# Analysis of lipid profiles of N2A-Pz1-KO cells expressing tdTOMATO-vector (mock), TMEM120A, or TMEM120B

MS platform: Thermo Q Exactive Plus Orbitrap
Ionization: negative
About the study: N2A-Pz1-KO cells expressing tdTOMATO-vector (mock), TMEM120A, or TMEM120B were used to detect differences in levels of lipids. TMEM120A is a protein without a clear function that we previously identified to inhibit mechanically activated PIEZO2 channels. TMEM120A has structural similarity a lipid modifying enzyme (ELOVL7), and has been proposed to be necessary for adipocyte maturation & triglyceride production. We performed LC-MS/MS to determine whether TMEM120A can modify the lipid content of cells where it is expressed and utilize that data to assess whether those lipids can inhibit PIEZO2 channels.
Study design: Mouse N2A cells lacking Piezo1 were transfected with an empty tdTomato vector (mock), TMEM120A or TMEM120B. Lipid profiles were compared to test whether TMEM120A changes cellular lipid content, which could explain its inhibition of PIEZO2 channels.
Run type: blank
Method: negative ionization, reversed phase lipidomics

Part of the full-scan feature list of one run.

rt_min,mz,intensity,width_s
14.47,396.393,1.5e5,11
14.50,242.176,1.7e5,84
14.55,491.483,3.6e5,13
14.56,223.028,3.8e5,8
14.56,479.483,3.2e5,13
14.56,477.467,1.5e5,14
14.56,234.976,1.6e5,3
14.57,493.498,6.7e5,13
14.58,239.060,1.6e6,75
14.58,313.078,1.1e6,66
14.58,223.028,4.2e5,3
14.58,314.078,2.4e5,64
14.58,480.486,1.2e5,14
14.60,240.059,2.5e5,46
14.61,234.976,1.5e5,3
14.64,204.036,2.1e5,21
14.66,240.063,1.2e5,61
14.67,223.028,4.0e5,5
14.67,409.405,1.7e5,14
14.68,241.056,1.9e5,63
14.69,507.514,1.9e5,24
14.69,234.976,1.7e5,9
14.69,227.054,1.6e5,19
14.69,651.604,1.4e5,11
14.71,531.468,5.7e5,12
14.71,240.059,2.4e5,6
14.73,565.439,9.8e4,12
14.74,529.462,7.6e6,12
14.74,242.176,1.8e5,11
14.77,204.036,2.0e5,8
14.81,243.953,1.8e5,144
14.81,240.059,2.2e5,2
14.81,234.976,1.5e5,3
14.82,527.446,1.7e6,12
14.82,508.518,8.7e4,19
14.83,223.028,4.3e5,19
14.83,423.420,2.2e5,12
14.84,240.059,2.3e5,11
14.84,204.036,2.1e5,5
14.84,639.629,1.0e5,11
14.85,234.976,1.8e5,2
14.87,519.514,1.3e5,13
14.88,533.530,2.7e5,13
14.88,521.530,3.1e5,13
14.90,529.454,9.5e4,5
14.91,535.545,5.6e5,12
14.93,437.436,8.9e4,18
14.95,371.066,9.6e4,28
14.96,204.036,2.1e5,11
14.98,297.047,1.5e5,47
15.01,234.976,1.8e5,16
15.04,223.028,3.1e5,3
15.07,240.059,1.7e5,12
15.09,683.584,8.8e4,10
15.11,549.561,1.8e5,20
15.12,451.452,1.2e5,11
15.14,234.976,1.9e5,7
15.15,681.678,8.1e4,10
15.16,257.240,9.0e4,42
15.17,561.561,1.5e5,13
15.18,563.577,2.7e5,15
15.18,223.028,2.4e5,3
15.19,575.577,2.6e5,13
15.20,257.240,8.8e4,12
15.21,577.593,5.0e5,13
15.23,250.976,1.7e5,239
15.26,223.028,2.1e5,7
15.29,234.976,1.8e5,7
15.30,591.608,1.4e5,21
15.33,242.176,2.7e5,81
15.35,204.036,2.6e5,13
15.39,339.200,5.1e5,476
15.39,288.994,9.6e4,458
15.40,325.184,7.4e5,476
15.40,603.608,9.4e4,12
15.42,204.036,2.6e5,6
15.42,259.999,1.7e5,460
15.42,257.240,1.1e5,10
15.42,606.627,9.3e4,12
15.43,311.168,8.4e5,467
15.45,605.624,2.1e5,13
15.46,290.969,1.1e5,96
15.47,265.148,8.3e5,510
15.47,297.153,3.3e5,471
15.47,619.640,3.3e5,13
15.47,617.624,1.6e5,12
15.52,204.036,2.6e5,11
15.57,633.655,1.2e5,20
15.65,241.020,1.3e5,315
15.71,659.671,1.2e5,14
15.72,645.655,8.6e4,10
15.77,661.686,2.3e5,14
15.77,647.671,1.3e5,15
15.77,775.615,9.1e4,49
15.85,312.172,1.7e5,468
15.90,240.983,2.2e5,373
15.98,490.892,1.0e5,314
15.99,689.719,8.5e4,16
16.02,704.738,8.6e4,14
16.04,703.735,1.5e5,16
